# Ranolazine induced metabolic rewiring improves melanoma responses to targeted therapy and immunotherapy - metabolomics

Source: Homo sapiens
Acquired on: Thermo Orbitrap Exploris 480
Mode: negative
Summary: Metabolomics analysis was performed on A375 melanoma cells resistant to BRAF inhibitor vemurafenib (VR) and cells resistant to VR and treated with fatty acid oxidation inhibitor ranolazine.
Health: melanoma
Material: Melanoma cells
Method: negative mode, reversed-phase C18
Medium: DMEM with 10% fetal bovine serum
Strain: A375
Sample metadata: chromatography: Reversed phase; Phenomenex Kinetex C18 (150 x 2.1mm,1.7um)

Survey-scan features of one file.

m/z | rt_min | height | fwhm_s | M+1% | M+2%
78.959 | 0.63 | 2.1e7 | 2 | - | -
146.046 | 0.63 | 1.1e7 | 3 | 6 | -
244.023 | 0.63 | 1.4e6 | 3 | - | -
171.006 | 0.63 | 1.4e6 | 3 | - | -
129.019 | 0.63 | 7.4e5 | 3 | - | -
96.970 | 0.64 | 2.1e8 | 1 | 0 | 1
195.051 | 0.64 | 7.6e7 | 2 | 0 | 2
132.946 | 0.64 | 5.1e7 | 2 | - | -
134.943 | 0.64 | 1.8e7 | 2 | - | -
196.054 | 0.64 | 4.6e6 | 2 | - | -
314.905 | 0.64 | 3.4e6 | 2 | - | -
412.882 | 0.64 | 3.3e6 | 2 | - | -
202.079 | 0.64 | 2.8e6 | 5 | 18 | -
117.019 | 0.64 | 2.4e6 | 3 | - | -
227.400 | 0.64 | 1.4e6 | 4 | - | -
78.959 | 0.64 | 2.3e7 | 3 | - | -
216.928 | 0.64 | 5.8e6 | 1 | - | -
198.918 | 0.64 | 2.4e6 | 1 | - | -
105.019 | 0.64 | 8.5e5 | 2 | - | -
154.928 | 0.65 | 1.6e7 | 1 | - | -
212.887 | 0.65 | 9.9e6 | 1 | - | -
214.884 | 0.65 | 6.4e6 | 1 | - | -
156.925 | 0.65 | 5.6e6 | 1 | - | -
270.846 | 0.65 | 4.2e6 | 1 | - | -
272.843 | 0.65 | 4.2e6 | 1 | - | -
330.801 | 0.65 | 3.6e6 | 1 | - | -
165.837 | 0.65 | 2.3e6 | 1 | - | -
163.840 | 0.65 | 2.1e6 | 1 | - | -
162.842 | 0.65 | 1.6e6 | 1 | - | -
136.918 | 0.65 | 1.4e6 | 1 | - | -
94.925 | 0.65 | 5.4e7 | 1 | - | -
268.801 | 0.65 | 2.3e7 | 1 | - | -
270.798 | 0.65 | 1.5e7 | 1 | - | -
266.804 | 0.65 | 1.5e7 | 1 | - | -
150.887 | 0.65 | 8.3e6 | 1 | - | -
152.884 | 0.65 | 8.1e6 | 1 | - | -
326.760 | 0.65 | 7.2e6 | 1 | - | -
210.842 | 0.65 | 6.6e6 | 1 | - | -
502.633 | 0.65 | 5.7e6 | 1 | - | -
444.674 | 0.65 | 5.5e6 | 1 | - | -
